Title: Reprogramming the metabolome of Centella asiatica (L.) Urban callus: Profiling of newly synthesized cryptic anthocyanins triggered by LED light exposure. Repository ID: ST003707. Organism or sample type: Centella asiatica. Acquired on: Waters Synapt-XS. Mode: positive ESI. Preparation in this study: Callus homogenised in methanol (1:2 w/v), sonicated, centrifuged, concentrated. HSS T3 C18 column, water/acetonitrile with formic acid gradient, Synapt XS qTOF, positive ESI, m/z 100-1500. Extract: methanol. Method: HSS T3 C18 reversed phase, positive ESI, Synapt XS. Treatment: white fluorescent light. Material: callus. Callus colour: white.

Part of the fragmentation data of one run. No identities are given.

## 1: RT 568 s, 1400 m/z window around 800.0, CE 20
* 177.064 ... 100.0
* 178.070 ... 12.0
* 199.194 ... 13.6
* 227.192 ... 28.5
* 308.101 ... 3.2
* 308.120 ... 9.0
* 316.212 ... 3.6
* 316.242 ... 9.5
* 316.258 ... 8.1

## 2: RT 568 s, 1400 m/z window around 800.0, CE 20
* 177.065 ... 100.0
* 199.196 ... 15.8
* 199.199 ... 21.2
* 227.195 ... 43.2
* 308.080 ... 3.4
* 308.110 ... 8.9

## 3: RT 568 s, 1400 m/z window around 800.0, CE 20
* 177.063 ... 100.0
* 177.070 ... 98.4
* 227.180 ... 47.5
* 227.195 ... 34.6
* 308.101 ... 17.9
* 308.127 ... 15.9
* 316.239 ... 8.7
* 316.253 ... 8.6

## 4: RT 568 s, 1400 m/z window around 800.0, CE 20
* 177.065 ... 100.0
* 199.201 ... 35.2
* 227.182 ... 71.8
* 227.192 ... 55.7
* 308.082 ... 17.8
* 308.109 ... 23.1
* 308.138 ... 3.6
* 316.215 ... 6.5
* 316.243 ... 23.4
* 316.260 ... 14.9

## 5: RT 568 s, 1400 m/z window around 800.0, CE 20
* 177.049 ... 21.0
* 177.067 ... 100.0
* 199.196 ... 27.4
* 227.171 ... 13.6
* 227.189 ... 52.6
* 308.100 ... 13.6
* 308.111 ... 16.6
* 308.134 ... 5.5
* 316.226 ... 9.3
* 316.240 ... 15.5
* 316.262 ... 7.6

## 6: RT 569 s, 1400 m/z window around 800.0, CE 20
* 177.062 ... 100.0
* 227.188 ... 56.9
* 308.107 ... 22.9
* 316.246 ... 28.0
* 316.259 ... 5.9
* 316.272 ... 4.9

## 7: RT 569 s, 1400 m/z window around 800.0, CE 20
* 177.063 ... 100.0
* 227.191 ... 52.4
* 316.252 ... 15.1
* 316.274 ... 9.7

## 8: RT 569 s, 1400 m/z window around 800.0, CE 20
* 177.049 ... 47.1
* 177.065 ... 100.0
* 227.189 ... 49.5
* 227.195 ... 49.0
* 271.065 ... 34.5
* 308.111 ... 48.0
* 308.122 ... 15.1

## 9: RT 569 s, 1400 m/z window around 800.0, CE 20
* 133.077 ... 53.6
* 177.064 ... 100.0
* 227.186 ... 53.6

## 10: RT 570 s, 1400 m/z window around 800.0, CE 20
* 133.073 ... 63.7
* 177.068 ... 100.0
* 271.077 ... 39.6

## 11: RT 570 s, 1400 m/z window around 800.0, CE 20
* 133.075 ... 100.0
* 177.062 ... 48.7
* 177.075 ... 58.3
* 271.068 ... 68.5
* 519.155 ... 31.5

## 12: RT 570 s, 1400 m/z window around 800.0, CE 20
* 133.076 ... 100.0
* 177.059 ... 33.8
* 177.071 ... 69.5
* 271.075 ... 30.1
